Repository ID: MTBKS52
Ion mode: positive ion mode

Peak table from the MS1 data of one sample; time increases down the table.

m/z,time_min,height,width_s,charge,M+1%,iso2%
619.599,17.48,6.1e1,14,-,-,-
659.610,17.48,5.7e1,7,-,-,-
601.532,17.48,5.7e1,4,-,-,-
668.616,17.48,5.1e1,5,-,-,-
600.541,17.48,4.3e1,9,-,-,-
712.657,17.48,4.3e1,6,-,-,-
643.588,17.48,4.1e1,3,-,-,-
102.086,17.48,2.1e1,5,-,-,-
484.487,17.48,2.1e1,5,-,-,-
661.647,17.49,5.3e1,5,-,-,-
770.709,17.49,3.3e1,5,-,-,-
313.236,17.49,3.1e1,6,-,-,-
112.089,17.49,2.2e1,17,-,-,-
540.548,17.50,5.6e1,8,-,-,-
696.663,17.50,5.2e1,4,-,-,-
683.633,17.50,5.0e1,4,-,-,-
627.568,17.50,3.8e1,8,-,-,-
559.497,17.50,3.3e1,8,-,-,-
699.637,17.50,3.1e1,5,-,-,-
406.337,17.50,3.0e1,5,-,-,-
532.490,17.50,3.0e1,18,-,-,-
605.580,17.50,7.0e1,10,-,-,-
588.550,17.50,6.8e1,36,-,-,-
552.543,17.50,6.6e1,7,-,-,-
704.675,17.50,5.3e1,5,-,-,-
663.656,17.50,4.8e1,3,-,-,-
551.532,17.50,4.7e1,10,-,-,-
598.532,17.50,4.2e1,5,-,-,-
575.530,17.50,3.7e1,8,-,-,-
663.472,17.50,3.6e1,10,-,-,-
542.570,17.50,2.6e1,16,-,-,-
506.467,17.50,2.3e1,5,-,-,-
511.511,17.50,1.7e1,4,-,-,-
679.460,17.50,1.7e1,6,-,-,-
665.655,17.51,5.1e1,5,-,-,-
534.499,17.51,3.8e1,8,-,-,-
747.701,17.51,2.5e1,6,-,-,-
766.746,17.51,2.1e1,4,-,-,-
782.747,17.51,1.8e1,4,-,-,-
686.656,17.52,5.3e1,4,-,-,-
522.499,17.52,4.9e1,10,-,-,-
687.635,17.52,3.7e1,6,-,-,-
443.330,17.52,3.4e1,6,-,-,-
487.369,17.52,2.8e1,5,-,-,-
717.687,17.52,2.7e1,4,-,-,-
371.288,17.52,2.3e1,7,-,-,-
768.717,17.52,1.8e1,6,-,-,-
617.580,17.53,5.9e1,7,-,-,-
637.651,17.53,5.2e1,5,-,-,-
609.614,17.53,5.1e1,9,-,-,-
598.630,17.53,3.8e1,5,-,-,-
525.518,17.53,3.2e1,5,-,-,-
685.447,17.53,3.1e1,7,-,-,-
513.415,17.53,2.7e1,4,-,-,-
265.966,17.53,2.3e1,4,-,-,-
727.656,17.53,2.3e1,5,-,-,-
527.546,17.53,2.1e1,7,-,-,-
517.465,17.53,2.1e1,3,-,-,-
464.416,17.53,1.6e1,8,-,-,-
676.668,17.54,7.3e1,9,-,-,-
536.513,17.54,5.1e1,7,-,-,-
656.613,17.54,4.1e1,5,-,-,-
496.489,17.54,3.2e1,7,-,-,-
544.478,17.54,2.5e1,8,-,-,-
649.638,17.55,6.4e1,8,-,-,-
581.581,17.55,5.9e1,14,-,-,-
603.556,17.55,5.3e1,6,-,-,-
732.693,17.55,5.3e1,3,-,-,-
574.537,17.55,4.8e1,7,-,-,-
655.593,17.55,4.3e1,8,-,-,-
385.300,17.55,3.4e1,6,-,-,-
508.481,17.55,3.0e1,12,-,-,-
770.718,17.55,2.4e1,3,-,-,-
336.316,17.55,2.0e1,7,-,-,-
624.637,17.55,7.2e1,7,-,-,-
662.643,17.55,7.1e1,6,-,-,-
678.681,17.55,6.4e1,8,-,-,-
706.699,17.55,5.2e1,6,-,-,-
535.503,17.55,3.4e1,4,-,-,-
541.557,17.55,2.2e1,5,-,-,-
596.618,17.56,6.3e1,4,-,-,-
623.629,17.56,5.8e1,10,-,-,-
642.585,17.56,4.9e1,6,-,-,-
112.094,17.56,3.2e1,5,-,-,-
569.583,17.56,2.9e1,10,-,-,-
652.659,17.57,5.9e1,3,-,-,-
672.633,17.57,5.0e1,5,-,-,-
645.608,17.57,4.9e1,11,-,-,-
102.130,17.58,4.9e1,7,-,-,-
528.555,17.58,2.1e1,6,-,-,-
493.451,17.58,1.9e1,5,-,-,-
124.090,17.58,1.7e1,3,-,-,-
543.466,17.58,1.6e1,5,-,-,-
445.319,17.59,3.5e1,8,-,-,-
586.539,17.59,3.1e1,7,-,-,-
719.727,17.59,2.6e1,7,-,-,-
618.590,17.60,7.1e1,5,-,-,-
679.674,17.60,4.8e1,3,-,-,-
401.288,17.60,4.3e1,14,1,28,-
145.989,17.60,3.8e1,3,-,-,-
712.680,17.60,3.7e1,5,-,-,-
573.504,17.60,3.4e1,4,-,-,-
699.646,17.60,3.3e1,5,-,-,-
781.190,17.60,3.3e1,3,-,-,-
313.243,17.60,3.0e1,6,-,-,-
521.480,17.60,2.8e1,4,-,-,-
533.363,17.60,2.3e1,4,-,-,-
491.436,17.60,2.1e1,5,-,-,-
327.256,17.60,2.0e1,5,-,-,-
665.673,17.61,4.5e1,7,-,-,-
707.680,17.61,4.2e1,3,-,-,-
413.266,17.61,3.6e1,5,-,-,-
736.706,17.61,3.3e1,6,-,-,-
750.728,17.61,3.2e1,7,-,-,-
768.728,17.61,2.5e1,5,-,-,-
505.447,17.61,2.1e1,4,-,-,-
688.656,17.61,5.6e1,5,-,-,-
663.661,17.61,5.5e1,5,-,-,-
601.545,17.61,4.5e1,9,-,-,-
429.328,17.61,3.2e1,5,-,-,-
362.935,17.61,3.1e1,6,-,-,-
498.900,17.61,2.1e1,3,-,-,-
265.968,17.62,6.8e1,4,-,-,-
592.588,17.62,6.7e1,6,-,-,-
697.640,17.62,4.3e1,9,-,-,-
371.277,17.62,2.4e1,8,-,-,-
492.447,17.62,1.7e1,4,-,-,-
630.593,17.63,6.3e1,5,-,-,-
616.581,17.63,6.2e1,6,-,-,-
158.969,17.63,5.1e1,10,-,-,-
629.580,17.63,5.0e1,7,-,-,-
748.723,17.63,3.7e1,3,-,-,-
561.516,17.63,3.3e1,5,-,-,-
575.540,17.63,3.0e1,3,-,-,-
242.929,17.63,1.9e1,4,-,-,-
691.520,17.63,1.7e1,6,-,-,-
226.957,17.64,7.5e1,9,-,-,-
617.571,17.64,6.0e1,5,-,-,-
628.571,17.64,4.9e1,10,-,-,-
534.506,17.64,4.6e1,7,-,-,-
669.617,17.64,4.1e1,5,-,-,-
129.991,17.64,3.5e1,19,-,-,-
545.487,17.64,3.4e1,3,-,-,-
544.484,17.64,2.2e1,8,-,-,-
787.684,17.64,2.1e1,5,-,-,-
102.096,17.64,1.9e1,5,-,-,-
750.536,17.65,7.2e1,9,1,69,-
702.678,17.65,6.2e1,7,-,-,-
716.682,17.65,5.3e1,6,-,-,-
565.551,17.65,5.2e1,13,-,-,-
670.617,17.65,4.6e1,8,-,-,-
719.550,17.65,3.7e1,6,-,-,-
653.683,17.65,2.9e1,5,-,-,-
533.479,17.65,2.6e1,4,-,-,-
145.992,17.65,2.1e1,2,-,-,-
763.568,17.65,1.9e1,5,-,-,-
493.441,17.65,1.8e1,9,-,-,-
658.624,17.66,6.4e1,33,-,-,-
682.664,17.66,4.5e1,6,-,-,-
535.503,17.66,3.7e1,5,-,-,-
764.741,17.66,2.9e1,8,-,-,-
661.476,17.66,2.4e1,4,-,-,-
339.353,17.66,2.2e1,5,-,-,-
647.610,17.66,7.2e1,5,-,-,-
649.645,17.66,6.6e1,5,-,-,-
635.627,17.66,6.5e1,17,-,-,-
510.497,17.66,4.0e1,2,-,-,-
730.688,17.66,3.7e1,5,-,-,-
599.525,17.66,3.5e1,10,-,-,-
585.520,17.66,3.2e1,3,-,-,-
726.686,17.66,3.0e1,3,-,-,-
135.005,17.66,2.0e1,5,-,-,-
529.454,17.66,2.0e1,5,-,-,-
542.448,17.66,1.7e1,4,-,-,-
616.569,17.67,6.7e1,7,-,-,-
631.589,17.67,6.1e1,26,-,-,-
588.543,17.67,5.3e1,7,-,-,-
668.632,17.67,4.9e1,6,-,-,-
586.525,17.67,4.1e1,16,-,-,-
512.523,17.67,3.4e1,8,-,-,-
401.944,17.67,2.0e1,8,-,-,-
633.603,17.68,7.3e1,17,-,-,-
644.605,17.68,6.6e1,11,-,-,-
600.551,17.68,4.1e1,6,-,-,-
525.512,17.68,3.2e1,4,-,-,-
773.707,17.68,3.1e1,4,-,-,-
552.555,17.69,7.6e1,12,-,-,-
579.563,17.69,7.6e1,41,-,-,-
637.640,17.69,6.4e1,8,-,-,-
540.552,17.69,5.9e1,5,1,44,-
673.621,17.69,5.6e1,5,-,-,-
549.511,17.69,4.2e1,19,-,-,-
518.471,17.69,2.8e1,9,-,-,-
505.451,17.69,2.4e1,2,-,-,-
500.510,17.69,1.9e1,8,-,-,-
491.436,17.69,1.7e1,6,-,-,-
602.562,17.70,7.2e1,9,-,-,-
656.603,17.70,5.9e1,9,-,-,-
720.703,17.70,5.3e1,6,-,-,-
655.598,17.70,4.9e1,7,-,-,-
537.519,17.70,3.7e1,11,-,-,-
531.462,17.70,3.6e1,5,-,-,-
558.494,17.70,2.9e1,5,-,-,-
530.474,17.70,2.4e1,5,-,-,-
443.341,17.70,2.2e1,3,-,-,-
371.282,17.70,1.9e1,4,-,-,-
647.623,17.71,7.1e1,18,-,-,-
692.678,17.71,7.0e1,6,-,-,-
619.591,17.71,6.8e1,11,-,-,-
554.568,17.71,6.6e1,20,-,-,-
591.561,17.71,6.1e1,9,-,-,-
663.653,17.71,5.8e1,10,-,-,-
677.663,17.71,5.0e1,5,-,-,-
641.570,17.71,4.5e1,3,-,-,-
685.628,17.71,4.4e1,5,-,-,-
561.514,17.71,4.3e1,3,-,-,-
585.505,17.71,3.8e1,6,-,-,-
699.638,17.71,3.4e1,6,-,-,-
521.485,17.71,3.3e1,6,-,-,-
528.543,17.71,2.2e1,4,-,-,-
739.703,17.71,1.9e1,5,-,-,-
638.648,17.72,7.6e1,4,-,-,-
643.591,17.72,4.7e1,10,-,-,-
669.609,17.72,4.7e1,10,-,-,-
671.619,17.72,4.5e1,12,-,-,-
520.482,17.72,3.8e1,12,-,-,-
570.602,17.72,3.4e1,8,-,-,-
523.500,17.72,3.1e1,10,-,-,-
703.563,17.72,2.9e1,4,-,-,-
784.729,17.72,2.5e1,5,-,-,-
514.535,17.72,2.1e1,13,-,-,-
550.535,17.72,7.6e1,15,-,-,-
609.609,17.72,7.2e1,6,-,-,-
676.659,17.72,6.9e1,5,-,-,-
694.675,17.72,5.6e1,3,-,-,-
575.528,17.72,5.1e1,9,-,-,-
627.571,17.72,4.7e1,7,-,-,-
642.590,17.72,4.6e1,4,-,-,-
572.508,17.72,4.3e1,5,-,-,-
732.716,17.72,3.8e1,5,-,-,-
598.634,17.72,3.5e1,5,-,-,-
429.319,17.72,2.8e1,6,-,-,-
399.318,17.72,2.3e1,7,-,-,-
473.358,17.72,2.1e1,5,-,-,-
621.604,17.73,6.0e1,5,-,-,-
589.542,17.73,5.4e1,9,-,-,-
553.549,17.73,4.9e1,29,-,-,-
551.525,17.73,4.7e1,6,-,-,-
744.716,17.73,4.3e1,6,-,-,-
613.540,17.73,3.8e1,4,-,-,-
697.646,17.73,3.8e1,7,-,-,-
712.672,17.73,3.6e1,7,-,-,-
559.496,17.73,3.6e1,8,-,-,-
689.680,17.73,3.3e1,5,-,-,-
546.503,17.73,3.2e1,15,-,-,-
510.502,17.73,3.1e1,2,-,-,-
719.700,17.73,2.9e1,6,-,-,-
569.589,17.73,2.7e1,3,-,-,-
542.560,17.73,2.6e1,3,-,-,-
544.493,17.73,2.3e1,5,-,-,-
526.426,17.73,2.0e1,5,-,-,-
596.610,17.74,7.5e1,8,1,38,-
576.549,17.74,6.9e1,22,-,-,-
657.605,17.74,5.5e1,11,-,-,-
563.524,17.74,4.9e1,4,-,-,-
526.537,17.74,4.7e1,5,-,-,-
545.480,17.74,3.6e1,8,-,-,-
699.645,17.74,3.2e1,6,-,-,-
519.462,17.74,3.1e1,21,-,-,-
527.440,17.74,2.5e1,7,-,-,-
443.330,17.74,2.2e1,3,-,-,-
674.645,17.75,7.1e1,10,-,-,-
670.627,17.75,5.5e1,5,-,-,-
629.568,17.75,5.5e1,3,-,-,-
539.534,17.75,4.8e1,3,-,-,-
524.511,17.75,4.7e1,7,-,-,-
728.668,17.75,4.5e1,4,-,-,-
571.498,17.75,4.1e1,8,-,-,-
517.451,17.75,2.5e1,6,-,-,-
498.501,17.75,2.5e1,10,-,-,-
708.516,17.75,2.4e1,4,-,-,-
339.348,17.75,2.2e1,5,-,-,-
273.170,17.75,2.1e1,4,-,-,-
595.589,17.76,7.2e1,5,-,-,-
678.679,17.76,7.0e1,5,-,-,-
562.534,17.76,6.4e1,7,-,-,-
540.542,17.76,5.7e1,9,-,-,-
601.540,17.76,5.4e1,7,-,-,-
522.495,17.76,4.5e1,7,-,-,-
704.698,17.76,4.4e1,3,-,-,-
547.499,17.76,4.4e1,25,-,-,-
714.678,17.76,3.5e1,4,-,-,-
599.534,17.76,3.5e1,5,-,-,-
750.518,17.76,3.0e1,4,-,-,-
635.620,17.77,7.7e1,5,-,-,-
651.643,17.77,7.6e1,5,-,-,-
590.565,17.77,7.5e1,46,-,-,-
593.579,17.77,7.4e1,14,-,-,-
637.630,17.77,6.9e1,5,-,-,-
638.656,17.77,6.7e1,4,-,-,-
577.544,17.77,6.5e1,8,-,-,-
630.591,17.77,6.2e1,5,-,-,-
617.577,17.77,5.6e1,11,-,-,-
672.633,17.77,5.5e1,5,-,-,-
685.644,17.77,5.1e1,11,-,-,-
506.464,17.77,2.9e1,5,-,-,-
556.573,17.77,2.8e1,4,-,-,-
484.394,17.77,2.2e1,4,-,-,-
482.454,17.77,3.1e1,4,-,-,-
493.453,17.77,1.8e1,4,-,-,-
492.447,17.77,1.7e1,4,-,-,-
105.957,17.78,7.2e1,14,-,-,-
573.510,17.78,4.6e1,9,-,-,-
705.684,17.78,4.4e1,4,-,-,-
484.491,17.78,1.8e1,10,-,-,-
621.615,17.79,6.3e1,3,-,-,-
673.622,17.79,5.8e1,3,-,-,-
615.555,17.79,5.5e1,14,-,-,-
555.560,17.79,2.5e1,4,-,-,-
541.547,17.79,2.1e1,5,-,-,-
106.089,17.81,4.6e1,2,-,-,-
528.847,17.81,3.3e1,4,-,-,-
746.580,17.81,2.6e1,5,-,-,-
102.511,17.82,7.1e1,2,-,-,-
107.966,17.82,4.6e1,2,-,-,-
192.981,17.82,3.4e1,2,-,-,-
284.915,17.83,7.4e1,3,-,-,-
137.970,17.83,6.0e1,4,-,-,-
375.797,17.83,4.8e1,4,-,-,-
178.997,17.83,3.7e1,4,-,-,-
139.931,17.83,3.2e1,3,-,-,-
272.887,17.83,4.7e1,7,-,-,-
158.007,17.83,4.6e1,14,-,-,-
163.995,17.83,2.7e1,6,-,-,-
403.803,17.83,2.7e1,3,-,-,-
374.788,17.83,1.8e1,5,-,-,-
358.816,17.84,5.6e1,3,-,-,-
370.837,17.84,4.1e1,3,-,-,-
126.964,17.84,3.1e1,13,-,-,-
169.980,17.85,6.5e1,5,-,-,-
130.011,17.85,3.2e1,7,-,-,-
283.914,17.85,2.6e1,6,-,-,-
239.895,17.86,5.8e1,5,-,-,-
425.771,17.87,4.3e1,5,-,-,-
446.714,17.87,2.6e1,4,-,-,-
127.968,17.87,2.3e1,4,-,-,-
254.920,17.88,7.3e1,4,-,-,-
341.816,17.88,6.7e1,4,-,-,-
253.913,17.88,6.2e1,6,-,-,-
139.470,17.88,2.0e1,5,-,-,-
313.819,17.88,6.6e1,5,-,-,-
353.839,17.88,4.9e1,4,-,-,-
312.817,17.88,3.1e1,3,-,-,-
217.870,17.88,2.7e1,7,-,-,-
131.933,17.90,7.7e1,4,-,-,-
358.822,17.90,3.4e1,4,-,-,-
293.859,17.90,2.9e1,4,-,-,-
174.957,17.90,2.0e1,4,-,-,-
169.983,17.92,6.9e1,12,-,-,-
117.942,17.92,2.9e1,3,-,-,-
465.787,17.92,1.8e1,3,-,-,-
590.657,17.92,1.6e1,5,-,-,-
301.896,17.93,1.8e1,4,-,-,-
178.997,17.93,1.6e1,3,-,-,-
299.910,17.94,3.3e1,5,-,-,-
131.971,17.94,2.2e1,4,-,-,-
299.904,17.94,3.4e1,5,-,-,-
147.972,17.95,7.0e1,13,-,-,-
275.895,17.95,7.0e1,12,-,-,-
102.018,17.95,2.1e1,4,-,-,-
165.984,17.95,1.8e1,4,-,-,-
112.964,17.96,5.6e1,10,-,-,-
512.829,17.96,3.4e1,10,-,-,-
115.972,17.96,3.0e1,5,-,-,-
153.007,17.96,2.2e1,4,-,-,-
130.014,17.96,1.7e1,3,-,-,-
171.998,17.97,6.1e1,15,-,-,-
156.972,17.97,5.8e1,7,-,-,-
110.521,17.97,3.9e1,10,-,-,-
144.989,17.97,2.7e1,8,-,-,-
138.998,17.97,2.1e1,6,-,-,-
109.023,17.97,2.0e1,13,-,-,-
597.646,17.97,1.7e1,4,-,-,-
127.459,17.97,1.7e1,7,-,-,-
260.872,17.99,2.7e1,4,-,-,-
159.973,17.99,7.1e1,16,-,-,-
149.957,18.00,4.1e1,6,-,-,-
117.940,18.00,3.7e1,8,-,-,-
480.721,18.00,3.0e1,10,-,-,-
187.963,18.00,2.0e1,6,-,-,-
139.968,18.01,7.6e1,37,-,-,-
453.791,18.01,6.9e1,9,-,-,-
247.878,18.01,1.9e1,6,-,-,-
129.957,18.01,1.8e1,6,-,-,-
183.988,18.02,2.6e1,5,-,-,-
146.977,18.02,2.4e1,9,-,-,-
408.791,18.03,7.6e1,13,-,-,-
141.001,18.03,1.8e1,8,-,-,-
137.992,18.04,2.2e1,5,-,-,-
406.789,18.04,1.9e1,5,-,-,-
